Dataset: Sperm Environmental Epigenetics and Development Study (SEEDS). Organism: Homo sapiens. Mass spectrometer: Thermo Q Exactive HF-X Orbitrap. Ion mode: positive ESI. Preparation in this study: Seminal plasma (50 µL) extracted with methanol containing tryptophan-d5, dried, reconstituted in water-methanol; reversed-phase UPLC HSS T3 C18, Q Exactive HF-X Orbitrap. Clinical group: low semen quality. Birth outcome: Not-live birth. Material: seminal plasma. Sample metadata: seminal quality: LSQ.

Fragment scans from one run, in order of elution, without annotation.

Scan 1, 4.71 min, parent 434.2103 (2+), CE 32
84.0806 0.142
86.0964 0.512
87.0553 0.267
87.1001 0.057
88.0397 0.171
110.0715 0.503
124.0387 0.052
129.1022 0.185
141.1028 0.091
156.0766 0.153
156.1028 0.082
158.0930 0.090
170.0451 0.086
171.0482 0.051
172.0508 0.051
183.1124 0.115
186.0881 0.089
187.0731 0.094
188.0763 0.076
189.0775 0.106
201.1234 1.000
202.1263 0.340
203.1288 0.300
204.0979 0.300
205.1009 0.227
206.1026 0.217
229.1159 0.203
230.1189 0.125
231.1234 0.150
345.1612 0.103
346.1506 0.156
412.7154 0.128
417.1914 0.064
434.2147 0.075
462.9196 0.052
463.5962 0.063

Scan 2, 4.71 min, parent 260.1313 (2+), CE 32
56.0498 0.391
58.0654 0.141
72.0807 0.306
74.0601 1.000
84.0447 0.493
84.0809 0.563
86.0965 0.120
110.0713 0.880
118.0875 0.083
129.1030 0.235
136.0763 0.164
140.5204 0.072
147.1134 0.113
156.8772 0.069
166.0620 0.241
177.4088 0.072
183.9125 0.251
185.9272 0.105
203.9357 0.096
209.1409 0.096
213.9207 0.162
213.9632 0.100
215.9732 0.076
227.9381 0.289
228.1122 0.126
243.1709 0.114
245.9490 0.120
246.0420 0.087
251.1287 0.084
255.1474 0.363
273.1369 0.177
284.1053 0.293
299.1160 0.108
301.1296 0.711
302.1319 0.114
418.2027 0.350

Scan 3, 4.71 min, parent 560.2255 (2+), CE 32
83.0605 0.045
84.0448 0.239
84.0807 0.186
86.0967 0.112
87.0557 0.049
88.0394 0.060
101.0719 0.077
107.0500 0.047
110.0714 1.000
129.1023 0.198
130.0501 0.086
136.0752 0.277
141.1041 0.078
147.0775 0.070
156.0774 0.124
169.0997 0.040
182.0821 0.048
186.1231 0.125
187.0726 0.036
199.0722 0.039
201.1234 0.080
209.1391 0.066
214.1195 0.044
217.0793 0.059
237.1248 0.156
292.1325 0.047
340.1429 0.041
528.7092 0.036
536.2724 0.047
536.5164 0.043
554.2659 0.050
555.4751 0.063
555.7257 0.056
555.9850 0.038
732.8284 0.071
733.3376 0.052

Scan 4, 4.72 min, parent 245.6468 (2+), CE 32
56.0500 0.219
74.0598 0.614
84.0444 0.480
84.0811 0.277
85.0287 0.419
86.0314 0.178
86.0963 0.190
99.0445 0.117
104.1069 0.187
109.0286 0.219
113.0344 0.624
114.0664 1.000
129.1021 0.725
132.1027 0.095
164.8985 0.125
168.9241 0.130
183.9133 0.942
185.9276 0.143
186.0848 0.213
187.1082 0.101
199.9441 0.261
201.9236 0.178
202.8765 0.096
203.9412 0.152
213.9603 0.336
215.8424 0.099
217.9548 0.342
218.8691 0.110
219.9402 0.102
222.1246 0.102
227.0721 0.098
228.1220 0.101
231.9687 0.199
240.1331 0.374
260.1979 0.150
371.2311 0.167

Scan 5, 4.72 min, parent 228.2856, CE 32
69.0700 0.034
70.0652 0.094
86.0964 0.648
116.0705 1.000

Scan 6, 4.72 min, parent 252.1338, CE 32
63.0304 0.025
63.0381 0.025
136.0611 0.046
138.0527 1.000
139.0559 0.832
139.0810 0.024
154.0840 0.435
155.0871 0.545
155.1159 0.028
162.0768 0.107
188.0580 0.027
192.0509 0.058
206.0672 0.042
234.0636 0.031

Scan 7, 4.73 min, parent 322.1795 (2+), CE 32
70.0649 0.122
84.0445 0.238
86.0963 0.184
102.0563 0.129
110.0718 0.226
215.9976 0.159
222.6549 0.191
243.6445 0.612
244.1415 0.145
279.7042 0.104
300.1861 1.000
300.6857 0.261
379.5451 0.119

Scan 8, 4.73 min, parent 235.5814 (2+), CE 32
86.0964 0.175
90.0550 0.057
98.0239 0.025
114.0918 0.056
122.0794 0.037
142.0579 0.058
151.0632 0.039
155.0105 0.027
164.5635 0.040
169.0638 0.052
169.5579 0.034
178.0684 0.365
178.5627 0.033
187.0734 1.000
187.1114 0.038
187.5750 0.140
190.5656 0.105
196.0781 0.077
199.5712 0.138
201.1245 0.031
205.0725 0.036
205.5715 0.029
206.0639 0.099
225.0171 0.110
226.5803 0.037
235.5813 0.424
242.0447 0.058
243.0279 0.119
260.0561 0.034
270.0384 0.035
284.0911 0.051
302.1027 0.071
328.1150 0.025
338.1112 0.031
355.1274 0.089
373.1421 0.050

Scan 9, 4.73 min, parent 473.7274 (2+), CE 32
70.0287 0.067
72.0809 0.604
84.0446 0.275
84.0808 0.190
96.0445 0.112
101.0711 0.138
102.0550 0.344
118.0865 0.167
124.0395 0.215
129.1024 0.574
141.0660 0.707
145.0611 0.078
159.0765 1.000
173.0565 0.069
187.0716 0.659
222.1239 0.059
226.1193 0.139
233.1127 0.088
239.1505 0.187
240.1338 0.247
244.1302 0.099
257.1600 0.065
272.1236 0.089
355.1612 0.168
361.2084 0.263
372.1868 0.067
380.6956 0.159
400.1801 0.060
464.7254 0.070
471.2548 0.087
473.7291 0.097
489.2679 0.140
643.3033 0.094
645.3592 0.061
760.3826 0.308
761.3946 0.076

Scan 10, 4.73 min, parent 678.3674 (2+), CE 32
110.0715 0.180
129.1022 0.168
130.0503 0.055
147.0764 0.057
158.0921 0.022
183.1130 0.015
186.0870 0.022
201.1235 0.205
217.0829 0.021
228.1359 0.014
229.1185 0.064
230.1519 0.026
234.1089 0.063
248.1493 0.021
251.1514 0.028
266.1609 0.051
299.1740 0.018
343.1613 0.080
362.2040 0.020
414.1984 0.065
527.2823 0.014
561.8156 0.040
564.3054 0.051
587.3214 0.014
596.3549 0.018
605.3298 0.036
605.8357 0.020
620.8557 0.023
664.3442 0.016
669.3647 0.032
669.8599 0.047
670.3595 0.018
678.3683 1.000
692.3879 0.021
829.4498 0.038
942.5438 0.015

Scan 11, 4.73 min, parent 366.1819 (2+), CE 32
56.0495 0.050
84.0444 0.160
84.0811 0.175
86.0965 0.585
98.0960 0.031
100.0390 0.094
101.0709 0.031
102.0547 0.062
110.0719 0.192
112.1117 0.093
129.1023 0.431
130.0504 0.148
147.0757 0.104
156.1020 0.109
169.1335 0.362
178.1348 0.057
195.1123 0.054
197.1271 0.036
198.1236 0.039
213.1233 1.000
214.1260 0.081
216.1357 0.192
223.0719 0.039
223.1538 0.167
240.0939 0.033
241.0815 0.078
251.1506 0.241
258.1072 0.211
276.1189 0.070
302.6728 0.033
327.1638 0.065
335.1837 0.051
345.1804 0.149
404.2132 0.035
491.2452 0.463
492.2460 0.078

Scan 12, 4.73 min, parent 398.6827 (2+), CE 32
84.0445 1.000
84.0809 0.117
86.0964 0.231
88.0399 0.073
95.0606 0.101
101.0711 0.239
102.0552 0.124
110.0714 0.319
129.0661 0.152
129.1013 0.114
130.0500 0.782
136.0871 0.685
147.0766 0.770
156.0770 0.087
164.0820 0.814
201.1241 0.238
216.6241 0.063
223.0722 0.051
240.0950 0.057
241.0820 0.298
249.1714 0.172
258.1067 0.106
277.1656 0.414
310.1062 0.081
334.1860 0.108
350.6587 0.081
359.1698 0.151
391.2095 0.185
454.9286 0.061
455.2597 0.080
460.2318 0.200
477.2623 0.056
478.2379 0.125
495.2677 0.071
588.2994 0.090
606.2983 0.101

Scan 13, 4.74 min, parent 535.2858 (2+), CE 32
84.0443 0.052
84.0807 0.206
86.0964 0.091
110.0717 0.072
129.1024 0.350
129.1390 0.018
152.1438 0.031
185.0922 0.027
186.0879 0.029
195.1147 0.025
198.1250 0.021
203.1027 1.000
204.1055 0.058
216.1351 0.019
222.1236 0.037
240.1342 0.087
316.1862 0.033
354.1786 0.025
411.7260 0.018
420.2393 0.054
423.2014 0.020
426.2261 0.019
434.2426 0.031
468.7683 0.032
474.2492 0.022
482.7620 0.044
483.2621 0.023
526.2846 0.039
526.7733 0.032
535.2829 0.664
569.3078 0.035
628.3469 0.029
754.3773 0.053
839.4667 0.025
867.4687 0.289
868.4711 0.088

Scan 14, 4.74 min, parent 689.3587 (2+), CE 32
101.0710 0.179
104.0530 0.095
105.0662 0.083
110.0715 0.566
128.1071 0.258
129.1023 0.537
157.0973 0.163
167.0923 0.106
173.1286 0.443
183.1131 0.590
184.1128 0.085
185.0915 0.102
187.1442 0.164
195.0871 0.251
201.1235 0.657
209.0925 0.110
216.0978 0.120
226.1191 0.115
244.0922 0.092
295.1432 0.079
296.1975 0.492
314.1425 0.087
428.1775 0.121
584.5975 0.457
584.9323 0.437
585.2585 0.178
622.2916 0.205
622.6270 0.181
622.9614 0.089
689.3516 0.181
876.3922 1.000
876.8914 0.838
877.3907 0.394
877.8891 0.088
932.9336 0.112
933.4344 0.114

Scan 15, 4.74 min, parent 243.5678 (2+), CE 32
70.0289 0.089
83.0488 0.115
84.0446 0.097
84.0812 0.085
85.0285 1.000
86.0964 0.108
88.0390 0.179
90.0544 0.196
104.1070 0.469
110.0713 0.853
124.0380 0.102
132.1026 0.110
143.0322 0.084
162.8982 0.149
176.0409 0.151
177.0489 0.098
185.0459 0.717
185.0811 0.625
185.5506 0.143
191.0463 0.134
197.1283 0.082
200.0552 0.113
203.5382 0.090
210.9863 0.106
212.0500 0.137
215.9611 0.090
224.9211 0.086
225.0973 0.169
226.0684 0.596
229.0005 0.552
229.9276 0.158
230.0039 0.151
235.0557 0.179
302.7958 0.103
337.0570 0.113
397.0793 0.083

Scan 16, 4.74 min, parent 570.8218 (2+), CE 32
84.0808 0.121
86.0964 0.148
87.0554 0.066
88.0394 0.034
110.0714 0.307
129.1023 0.184
130.0863 0.056
141.1022 0.042
147.1129 0.074
156.1023 0.035
158.0928 0.038
183.1131 0.042
186.0878 0.040
201.1235 0.467
202.1264 0.028
229.1180 0.097
230.1543 0.020
248.1575 0.068
251.1501 0.038
266.1611 0.089
331.1938 0.019
343.1609 0.076
349.2080 0.057
414.1983 0.054
456.7655 0.059
457.2700 0.020
477.3030 0.045
513.3083 0.041
561.8170 0.094
562.3147 0.090
562.8073 0.020
570.8227 1.000
614.3612 0.067
727.4489 0.040
798.4866 0.030
912.5261 0.035

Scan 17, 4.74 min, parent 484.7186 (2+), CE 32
72.0808 0.146
84.0446 0.091
84.0807 0.052
96.0441 0.035
101.0708 0.027
102.0550 0.120
110.0716 0.052
118.0853 0.035
124.0395 0.073
129.1024 0.099
141.0658 0.228
159.0763 0.281
187.0719 0.120
233.1113 0.027
240.1337 0.034
255.0937 0.033
279.1431 0.027
324.0802 0.112
324.1644 0.043
391.6864 0.127
392.1877 0.038
426.1806 0.070
435.1884 0.133
435.6838 0.039
467.2054 0.026
475.7151 0.031
476.2163 0.027
484.7186 1.000
550.2557 0.041
568.2717 0.047
645.3580 0.041
667.3399 0.060
683.2983 0.051
736.3297 0.024
782.3644 0.149
783.3671 0.037

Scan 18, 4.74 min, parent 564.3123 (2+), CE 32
84.0441 0.160
84.0808 0.296
86.0966 0.110
87.0550 0.050
101.0709 0.048
106.0498 0.127
110.0715 0.380
129.1023 0.440
130.0498 0.092
141.0649 0.059
141.1028 0.038
147.0764 0.092
157.0970 0.043
158.0923 0.120
185.0919 0.070
186.0895 0.111
217.0832 0.067
234.1090 0.072
240.1345 0.052
260.1247 0.352
261.1270 0.034
266.1632 0.070
299.1722 0.043
415.2336 0.056
436.2309 0.035
512.2850 0.033
555.2943 0.046
555.7990 0.081
556.2946 0.032
564.3090 1.000
569.3110 0.037
678.9995 0.092
692.3972 0.037
829.4503 0.035
867.4662 0.123
868.4630 0.043

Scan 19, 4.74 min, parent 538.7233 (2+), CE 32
75.0552 0.085
84.0444 0.296
84.0806 0.134
86.0964 0.099
87.0555 0.263
88.0393 0.111
101.0711 0.278
110.0717 0.326
129.0665 0.116
129.1020 0.091
130.0657 0.451
132.0772 0.202
133.0608 1.000
145.0614 0.103
159.0923 0.178
162.0872 0.056
169.0614 0.062
181.0611 0.089
186.0872 0.281
209.0556 0.123
226.0820 0.286
227.0656 0.240
243.1084 0.383
244.0929 0.350
261.1179 0.082
273.1176 0.099
284.0909 0.116
301.1143 0.188
341.1090 0.066
358.1365 0.098
388.1450 0.108
405.1725 0.102
486.1945 0.143
672.2720 0.135
673.2711 0.056
759.3112 0.065

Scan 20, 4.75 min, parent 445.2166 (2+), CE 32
70.0287 0.102
70.0655 0.224
72.0809 1.000
83.0607 0.071
84.0445 0.948
84.0809 0.532
86.0963 0.440
87.0554 0.076
88.0397 0.160
101.0710 0.298
102.0547 0.240
110.0714 0.740
118.0868 0.157
129.1022 0.854
130.0504 0.171
147.0772 0.114
156.0769 0.075
159.0769 0.070
181.0615 0.128
201.1244 0.482
226.1198 0.083
227.0669 0.140
233.1137 0.081
239.1505 0.159
240.1353 0.221
284.0882 0.081
337.1518 0.176
355.1612 0.527
356.1656 0.073
361.2093 0.179
372.1926 0.093
383.1578 0.112
471.2607 0.112
472.2408 0.153
489.2676 0.101
754.3327 0.091

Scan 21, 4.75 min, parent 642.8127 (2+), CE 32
110.0715 0.458
127.0869 0.088
141.1023 0.110
169.0972 0.108
186.1239 0.576
187.1286 0.029
193.0813 0.030
201.1230 0.042
214.1189 0.217
225.0983 0.034
229.1187 0.045
239.1527 0.029
241.1291 0.025
312.1332 0.025
313.1887 0.045
330.1391 0.042
532.7821 0.027
536.2609 0.075
536.7561 0.024
546.7750 0.095
547.2778 0.044
590.2917 0.085
590.7933 0.064
625.3007 0.034
633.8060 0.121
634.3063 0.104
642.8127 1.000
744.3278 0.024
826.4264 0.023
843.4031 0.051
955.4717 0.075
956.4748 0.027
972.4376 0.089
973.4297 0.029
1071.5067 0.144
1072.5159 0.058

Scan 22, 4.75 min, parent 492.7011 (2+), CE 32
70.0653 0.744
72.0809 0.319
74.0602 0.076
84.0446 0.343
84.0809 0.271
86.0963 0.174
101.0712 0.253
102.0550 0.211
104.0528 0.090
105.0664 0.101
110.0715 0.520
129.1025 0.344
130.0497 0.086
141.0655 0.115
142.1226 0.083
157.0975 0.098
159.0761 0.119
187.1443 1.000
188.1480 0.092
195.0852 0.080
215.1402 0.107
216.0986 0.076
342.1548 0.079
355.1629 0.075
399.6681 0.134
438.7013 0.138
438.9480 0.121
443.1657 0.192
477.2447 0.116
492.7054 0.523
549.5950 0.077
584.6013 0.224
584.9307 0.219
585.2640 0.091
609.8115 0.108
645.8206 0.089

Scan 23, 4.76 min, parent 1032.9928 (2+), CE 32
157.0973 0.034
167.0924 0.042
173.1284 0.080
178.0610 0.024
183.1130 0.093
185.0915 0.031
187.1439 0.025
195.0872 0.102
201.1233 0.103
209.0924 0.035
216.0974 0.030
226.1183 0.045
243.1486 0.027
244.0921 0.034
266.1615 0.037
288.1454 0.028
295.1428 0.035
296.2014 0.043
313.1534 0.029
314.1406 0.047
331.1222 0.024
365.1865 0.027
428.1775 0.086
758.3526 0.034
814.8607 0.028
815.3588 0.032
867.8804 0.024
876.3853 0.125
876.8843 0.094
877.3822 0.030
1023.9738 0.031
1024.4741 0.044
1024.9773 0.025
1032.9791 1.000
1751.7273 0.032
1752.7500 0.024

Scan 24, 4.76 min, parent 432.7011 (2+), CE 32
72.0809 0.018
84.0447 0.048
86.0963 0.196
87.0554 0.226
88.0395 0.056
124.0395 0.103
126.0555 0.108
138.0910 0.024
141.1020 0.068
145.0607 0.068
156.1017 0.047
158.0931 0.030
169.0625 0.024
170.0443 0.206
183.1128 0.090
184.0967 0.022
186.0878 0.079
187.0712 0.338
201.1235 1.000
202.1283 0.065
204.0978 0.646
204.1416 0.019
205.1002 0.038
211.1097 0.027
228.1358 0.023
229.1185 0.333
229.1691 0.020
230.1224 0.033
325.1516 0.018
328.1548 0.021
343.1630 0.106
344.1451 0.182
345.1474 0.023
414.1979 0.023
415.1831 0.060
661.3094 0.047

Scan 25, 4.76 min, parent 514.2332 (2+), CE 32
72.0809 0.201
84.0444 0.078
84.0809 0.151
86.0961 0.121
110.0715 0.583
127.0876 0.043
129.1022 0.174
136.0879 0.058
166.0618 0.058
175.1196 0.065
190.0617 0.053
197.1288 0.083
207.1243 0.269
233.1040 0.061
236.0665 0.205
251.1142 0.047
253.0925 0.084
261.0987 0.052
279.1104 0.067
394.1364 0.053
419.1904 0.070
421.7166 0.192
422.2215 0.052
428.1887 0.088
434.7221 0.104
462.2396 0.077
483.2338 0.221
483.7341 0.083
492.2386 1.000
492.7407 0.393
577.2791 0.083
579.9271 0.065
585.5986 0.050
585.9310 0.054
590.3472 0.084
705.3676 0.148

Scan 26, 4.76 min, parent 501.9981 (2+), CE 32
70.0655 0.175
72.0809 0.113
80.7379 0.044
84.0445 0.267
84.0806 0.470
85.5853 0.045
86.0965 0.826
88.0399 0.057
93.0447 0.056
101.0714 0.104
101.1074 0.063
102.0551 0.128
110.0716 0.469
111.0928 0.043
129.0668 0.126
129.1023 0.796
130.0865 0.343
130.1055 0.083
147.1128 0.769
147.1363 0.068
164.0841 0.048
170.1191 0.053
195.0863 0.048
197.1296 0.189
215.1389 1.000
225.1221 0.088
227.0686 0.045
242.1879 0.122
243.1344 0.435
244.0913 0.045
260.1965 0.795
273.1204 0.351
276.4931 0.051
373.2833 0.083
484.3142 0.469
799.4694 0.052

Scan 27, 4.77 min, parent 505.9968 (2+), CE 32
70.0653 1.000
72.0809 0.118
84.0444 0.190
84.0809 0.382
86.0965 0.329
101.0710 0.117
102.0553 0.062
105.0659 0.102
110.0715 0.593
129.1026 0.683
130.1063 0.050
155.0835 0.058
157.0978 0.151
167.0922 0.083
181.0625 0.053
185.0933 0.073
195.0868 0.121
201.1250 0.057
209.0943 0.052
216.0997 0.067
226.1206 0.071
266.1625 0.054
499.8984 0.080
500.2242 0.161
500.5587 0.109
549.5905 0.049
584.5952 0.105
584.9322 0.084
585.2665 0.051
657.8121 0.045
666.3138 0.061
694.3322 0.059
701.3168 0.065
709.8322 0.234
710.3195 0.131
710.8257 0.046

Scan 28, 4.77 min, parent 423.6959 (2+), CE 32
60.0448 0.157
70.0653 0.725
72.0808 1.000
84.0444 0.636
84.0808 0.399
86.0963 0.469
88.0392 0.101
101.0709 0.103
102.0552 0.098
104.0534 0.106
106.0495 0.119
110.0716 0.800
115.0876 0.077
116.0709 0.101
120.0807 0.281
126.0549 0.724
129.1020 0.459
130.0506 0.120
143.1192 0.101
147.0767 0.288
156.0781 0.067
159.0777 0.070
167.0925 0.097
173.1300 0.094
183.1124 0.113
187.1440 0.197
195.0857 0.469
201.1245 0.147
221.1023 0.060
277.1204 0.079
290.1620 0.174
294.1440 0.141
308.1731 0.312
393.8676 0.057
661.3149 0.237
804.5125 0.069

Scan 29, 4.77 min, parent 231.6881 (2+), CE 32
60.0807 0.014
69.0697 0.044
70.0652 0.078
70.0727 0.017
71.0686 0.031
72.0808 0.075
85.0284 0.125
86.0964 0.851
87.1002 0.404
88.1040 0.117
112.1122 0.013
116.0707 0.778
117.0742 0.772
118.0754 1.000
118.1029 0.015
119.0777 0.043
120.0808 0.018
158.1269 0.015
165.1333 0.034
173.0810 0.051
174.1391 0.030
183.9102 0.013
205.1655 0.019
214.1702 0.088
214.6710 0.019
223.1750 0.064
223.6776 0.021
302.8120 0.017
361.2967 0.013
391.2925 0.075
392.2961 0.015

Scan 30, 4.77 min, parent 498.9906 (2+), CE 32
70.0653 0.496
72.0810 0.278
84.0447 0.175
84.0810 0.150
86.0964 1.000
101.0713 0.105
102.0549 0.070
110.0715 0.418
128.1084 0.065
129.1024 0.233
156.0770 0.074
157.0982 0.203
166.0595 0.057
167.0826 0.073
173.1290 0.090
183.0786 0.054
183.1135 0.337
183.1481 0.063
184.1103 0.107
185.0911 0.328
186.0937 0.057
201.1243 0.164
247.0946 0.094
266.1540 0.068
280.1703 0.053
284.1593 0.072
296.1988 0.432
297.2036 0.056
298.1783 0.141
349.1394 0.067
367.1996 0.175
462.2721 0.061
477.2453 0.074
480.2809 0.086
609.8098 0.119
691.3530 0.074

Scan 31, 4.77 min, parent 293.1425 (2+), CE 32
70.0651 0.270
83.0605 0.137
84.0444 0.292
101.0713 0.069
110.0714 0.855
111.0756 0.038
120.0809 1.000
121.0845 0.076
155.5792 0.033
162.1024 0.057
164.0961 0.035
166.0608 0.166
186.0910 0.176
195.0866 0.050
207.1246 0.120
213.0520 0.035
213.0980 0.586
214.1021 0.038
223.0828 0.257
230.1294 0.271
231.1128 0.882
232.1166 0.122
232.6242 0.586
233.1229 0.120
235.1191 0.344
246.6209 0.151
247.1223 0.085
248.1392 0.044
258.1261 0.153
259.1136 0.056
284.1378 0.584
284.6359 0.248
293.1444 0.044
310.1512 0.482
311.1541 0.066
355.1754 0.044

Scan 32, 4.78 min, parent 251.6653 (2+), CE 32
62.7803 0.023
62.7865 0.017
69.0696 0.019
84.0445 0.141
84.0809 0.277
85.0842 0.012
86.0965 0.805
87.0999 0.034
101.1064 0.016
102.0556 0.025
129.0667 0.091
129.1021 0.158
130.0643 0.025
130.0865 0.523
131.0896 0.020
138.0526 1.000
139.0555 0.048
147.1129 0.494
147.1396 0.025
148.1149 0.022
154.0839 0.515
155.0864 0.022
197.1289 0.260
197.1669 0.010
199.1816 0.011
215.1391 0.031
225.1248 0.019
242.1826 0.014
248.5659 0.011
260.1949 0.098
302.8047 0.014

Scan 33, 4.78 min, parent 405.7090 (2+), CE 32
84.0446 0.052
84.0808 0.300
86.0964 0.604
87.0553 0.263
95.0605 0.187
101.0710 0.096
110.0715 0.358
123.0554 0.052
129.1023 0.371
132.1021 0.089
136.0871 0.599
156.0769 0.067
164.0819 0.354
166.0861 0.070
181.1087 0.078
191.0818 0.061
212.0951 0.094
227.1394 0.078
229.1186 0.109
246.1447 0.066
249.0982 0.064
275.1138 0.067
292.1401 0.259
309.1612 0.087
309.6543 0.166
318.1668 0.119
318.6607 0.136
327.1716 0.213
360.7112 0.058
361.2038 0.102
375.1992 0.186
375.7022 0.056
383.7138 1.000
384.2151 0.353
393.1887 0.079
521.2822 0.109

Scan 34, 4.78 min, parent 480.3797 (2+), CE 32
70.0286 0.081
84.0444 0.221
84.0808 0.618
88.0394 0.563
104.0529 0.391
106.0500 0.233
110.0715 1.000
129.1023 0.768
133.0609 0.569
167.0924 0.169
195.0870 0.292
221.1036 0.110
226.1247 0.108
227.0661 0.126
237.0907 0.087
244.0929 0.239
249.0979 0.109
251.1364 0.133
252.1402 0.140
267.1077 0.099
420.2011 0.177
436.2052 0.118
436.5325 0.228
436.8640 0.101
439.5309 0.109
439.8614 0.094
445.5354 0.199
445.8710 0.122
454.2053 0.080
468.8731 0.123
474.5479 0.178
474.8781 0.191
480.3780 0.804
534.2576 0.126
598.7787 0.144
602.2803 0.101

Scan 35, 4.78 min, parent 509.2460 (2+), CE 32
72.0809 0.136
84.0445 0.254
84.0808 0.344
86.0965 0.120
101.0707 0.127
102.0554 0.077
110.0716 0.475
129.0677 0.042
129.1023 1.000
130.0499 0.346
136.0757 0.056
147.0766 0.403
166.0629 0.068
185.1659 0.060
186.1218 0.150
209.1408 0.038
220.1080 0.039
222.1248 0.084
234.1099 0.064
237.1359 0.130
240.1357 0.280
258.1464 0.066
291.1349 0.043
294.1563 0.035
297.1549 0.036
353.2163 0.064
371.2276 0.075
419.2269 0.082
444.7609 0.031
500.2811 0.197
500.7763 0.089
530.2570 0.057
548.2668 0.127
647.3389 0.097
655.8359 0.049
760.4153 0.073

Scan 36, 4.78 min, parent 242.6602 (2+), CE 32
69.0698 0.016
84.0444 0.127
84.0808 0.490
85.0841 0.023
86.0964 1.000
87.1001 0.037
101.1077 0.010
102.0549 0.011
104.1062 0.026
110.0714 0.050
129.0667 0.106
129.1020 0.173
130.0865 0.615
131.0899 0.027
147.1129 0.502
148.1156 0.028
156.0480 0.011
169.1339 0.012
183.9127 0.060
193.1324 0.010
197.0867 0.012
197.1286 0.256
198.1315 0.022
201.9240 0.019
215.1401 0.023
227.9396 0.020
228.9991 0.026
260.1966 0.075
373.2583 0.010

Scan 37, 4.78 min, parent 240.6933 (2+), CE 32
58.0654 0.129
69.0705 0.060
70.0657 0.052
72.0809 0.545
84.0811 0.102
86.0965 0.058
112.1122 0.121
129.1024 0.213
157.6196 0.078
158.1261 0.075
165.1334 0.272
167.1315 0.126
174.1395 0.092
179.1304 0.091
187.6339 0.055
188.1390 0.056
199.6493 0.068
205.1651 0.080
213.6631 0.463
214.1693 0.505
214.6697 0.147
222.6691 1.000
223.1741 0.681
223.6762 0.139
226.0442 0.058
227.0198 0.232
229.0012 0.214
231.1810 0.187
231.6788 0.116
243.0191 0.103
391.2912 0.139
392.2893 0.055
404.2954 0.051
409.3055 0.350
410.3102 0.061
422.3030 0.064

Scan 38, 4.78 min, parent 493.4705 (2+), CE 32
70.0652 0.309
72.0808 0.741
84.0445 0.726
84.0809 0.356
86.0966 0.108
101.0711 0.244
102.0551 0.464
105.0656 0.087
110.0715 1.000
129.1023 0.571
130.0499 0.285
141.0657 0.185
159.0763 0.247
187.0772 0.106
187.1083 0.080
187.1427 0.206
219.1132 0.120
240.1338 0.125
259.0919 0.154
263.1390 0.081
355.1609 0.207
390.2130 0.094
471.4701 0.190
471.7178 0.196
471.9697 0.090
477.2432 0.299
487.2270 0.081
546.2546 0.151
546.5806 0.108
576.3157 0.109
585.2675 0.096
609.8085 0.312
610.3093 0.218
645.8156 0.206
646.3198 0.102
691.3344 0.114

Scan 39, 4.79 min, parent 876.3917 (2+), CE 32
129.1023 0.071
157.0971 0.020
167.0927 0.016
185.0930 0.013
195.0874 0.038
209.0923 0.015
216.0972 0.015
219.0723 0.010
226.1238 0.018
243.1490 0.011
244.0928 0.013
266.1613 0.012
288.1459 0.009
295.1444 0.015
314.1428 0.014
331.1192 0.011
337.1521 0.010
365.1878 0.011
428.1797 0.031
685.2904 0.012
694.3235 0.011
736.3734 0.010
758.3519 0.038
758.8398 0.015
814.8639 0.023
815.3632 0.022
822.3364 0.015
823.8711 0.035
824.3748 0.024
867.3823 0.034
867.8766 0.045
868.3712 0.011
876.3858 1.000
930.4521 0.011
1016.4240 0.011
1067.5046 0.013

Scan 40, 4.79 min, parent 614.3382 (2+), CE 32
86.0965 0.109
87.0554 0.049
110.0715 0.557
129.1024 0.329
136.0774 0.032
141.0670 0.035
158.0929 0.043
183.1135 0.033
186.0887 0.036
201.1235 0.312
209.1379 0.051
219.1135 0.054
229.1186 0.068
230.1504 0.037
234.1417 0.034
251.1510 0.040
263.1404 0.042
266.1611 0.076
343.1578 0.069
414.1956 0.052
500.2874 0.030
503.5653 0.080
561.8192 0.118
562.3177 0.071
564.3318 0.039
565.2534 0.034
585.6003 0.263
585.9205 0.053
600.2748 0.138
605.3371 0.071
605.8206 0.057
614.3366 1.000
686.3207 0.036
701.3962 0.054
754.8476 0.060
814.4856 0.032
